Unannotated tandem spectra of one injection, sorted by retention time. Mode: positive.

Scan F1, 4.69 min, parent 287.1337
85.034 60
144.108 21
145.106 12
147.121 15
162.118 60
163.975 47
171.121 15
181.985 95
199.994 100
218.006 17

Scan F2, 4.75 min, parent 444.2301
137.065 100
138.069 14
243.215 13
250.147 24
267.172 25
319.062 19
323.094 16
351.091 44
352.095 16
375.240 25

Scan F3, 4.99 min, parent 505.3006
127.117 2
133.107 2
355.263 5
373.277 2
433.281 32
434.285 9
447.296 6
503.293 3
503.323 3
505.301 100

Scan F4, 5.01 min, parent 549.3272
355.266 3
445.205 3
455.314 3
463.213 4
477.306 35
478.310 9
546.313 3
547.332 17
547.360 22
549.327 100

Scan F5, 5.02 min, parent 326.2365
86.103 35
93.076 16
107.091 13
132.107 27
133.107 36
135.123 23
149.137 19
159.123 16
177.131 13
324.236 100

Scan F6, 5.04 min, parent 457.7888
131.077 11
147.122 6
149.101 8
159.121 9
355.266 13
387.239 7
389.253 100
390.258 11
431.266 8
447.242 7

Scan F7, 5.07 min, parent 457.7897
131.075 9
147.122 9
149.101 13
159.121 15
355.263 11
387.239 7
389.253 100
390.256 9
445.204 7
447.248 13

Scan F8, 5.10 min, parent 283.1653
105.076 15
159.123 21
187.110 19
196.115 15
197.114 17
200.120 22
206.119 44
215.124 89
224.129 100
233.135 30

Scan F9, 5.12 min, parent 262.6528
159.123 18
182.101 24
191.107 29
195.108 20
205.113 25
214.116 65
217.079 18
223.122 100
232.127 72
241.131 22

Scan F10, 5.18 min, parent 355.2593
145.106 20
147.122 20
157.107 22
159.122 30
171.121 15
179.039 100
185.137 17
199.153 14
353.236 17
355.256 53

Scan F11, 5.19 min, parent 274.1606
95.091 31
105.075 21
145.106 22
159.121 30
191.113 20
197.111 18
206.119 43
215.124 54
224.130 100
233.135 29

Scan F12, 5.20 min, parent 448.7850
159.121 12
161.137 6
337.256 6
355.266 24
411.224 8
429.234 31
430.236 9
445.230 6
446.280 7
447.243 100

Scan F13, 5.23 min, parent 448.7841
124.081 14
140.111 10
159.122 15
355.265 27
356.268 12
411.225 10
429.233 37
430.237 11
446.273 11
447.244 100

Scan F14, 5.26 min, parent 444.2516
122.066 15
138.096 100
139.099 12
140.112 14
159.123 10
207.154 16
251.179 39
279.173 9
429.233 10
444.255 20

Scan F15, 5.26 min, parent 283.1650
95.093 14
145.106 14
159.121 17
190.099 14
196.098 13
200.119 14
206.118 30
215.124 70
224.130 100
233.135 30

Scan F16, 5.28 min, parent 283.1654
95.092 19
107.092 18
159.122 22
196.100 14
200.118 22
203.108 17
206.119 45
215.124 76
224.129 100
233.135 34

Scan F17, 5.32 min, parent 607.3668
277.220 2
289.160 3
467.250 2
485.263 4
510.262 2
535.349 18
536.350 5
605.352 3
605.402 2
607.367 100

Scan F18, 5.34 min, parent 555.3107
85.035 11
119.090 10
130.055 20
130.092 8
133.107 11
144.107 11
189.167 15
333.208 16
553.299 7
555.311 100

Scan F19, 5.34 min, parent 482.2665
158.102 23
169.139 15
176.112 66
188.148 24
289.195 60
290.198 15
317.183 28
335.193 100
336.196 15
353.203 61

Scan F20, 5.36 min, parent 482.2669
158.101 19
176.112 60
188.148 21
245.168 13
289.195 47
290.199 12
317.184 28
335.192 100
336.195 18
353.204 62

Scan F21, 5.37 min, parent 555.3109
85.035 11
119.091 8
130.055 22
144.107 10
189.169 12
277.093 15
333.210 24
334.212 6
553.298 10
555.312 100

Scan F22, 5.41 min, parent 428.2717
85.035 16
147.122 11
161.138 11
213.168 9
247.174 13
287.227 10
355.267 100
356.270 27
373.277 29
411.224 13

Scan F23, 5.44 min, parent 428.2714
145.106 5
147.122 5
159.122 6
213.168 7
245.158 6
337.256 5
355.266 100
356.270 23
373.277 10
411.223 12

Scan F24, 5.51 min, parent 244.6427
97.974 31
105.076 35
119.090 27
147.122 32
159.122 31
169.075 28
170.083 42
206.119 39
215.123 41
224.129 100

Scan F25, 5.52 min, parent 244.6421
97.974 28
105.076 28
107.091 34
159.123 23
170.084 42
197.111 23
203.065 31
206.120 34
215.123 26
224.130 100

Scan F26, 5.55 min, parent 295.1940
123.050 100
137.065 7
153.072 10
154.081 12
163.080 7
174.097 22
203.116 17
224.129 27
232.137 9
233.134 14

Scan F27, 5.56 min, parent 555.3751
103.081 35
130.092 8
131.076 100
132.079 8
277.093 27
333.212 7
335.225 9
455.316 31
456.324 9
553.324 7

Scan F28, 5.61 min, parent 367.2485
72.089 3
95.093 3
147.115 5
228.051 3
330.284 4
334.313 8
365.234 12
365.320 3
367.249 100

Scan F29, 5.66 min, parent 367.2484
72.088 15
85.035 12
109.108 17
121.105 12
147.122 16
348.295 68
365.235 20
365.270 37
365.318 37
367.248 100

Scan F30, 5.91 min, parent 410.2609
105.077 33
145.106 48
147.123 39
159.123 29
173.135 32
199.152 33
215.184 40
309.261 100
335.194 44
355.269 93

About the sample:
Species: Mus musculus
Mass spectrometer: impact
Study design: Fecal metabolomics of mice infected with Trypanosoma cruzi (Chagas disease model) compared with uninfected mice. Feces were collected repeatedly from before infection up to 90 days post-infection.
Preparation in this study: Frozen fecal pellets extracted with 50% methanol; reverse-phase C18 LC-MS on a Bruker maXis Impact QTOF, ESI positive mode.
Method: LC-MS C18 positive ESI, maXis Impact
Time: day 17 post-infection
Treatment: uninfected control
Health: healthy
Latitude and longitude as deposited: 32.84 N, 117.26 W
Infection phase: post
Extract: 50% methanol
Material: feces
Tags: Chagas, fecal, Trypanosoma cruzi
Repository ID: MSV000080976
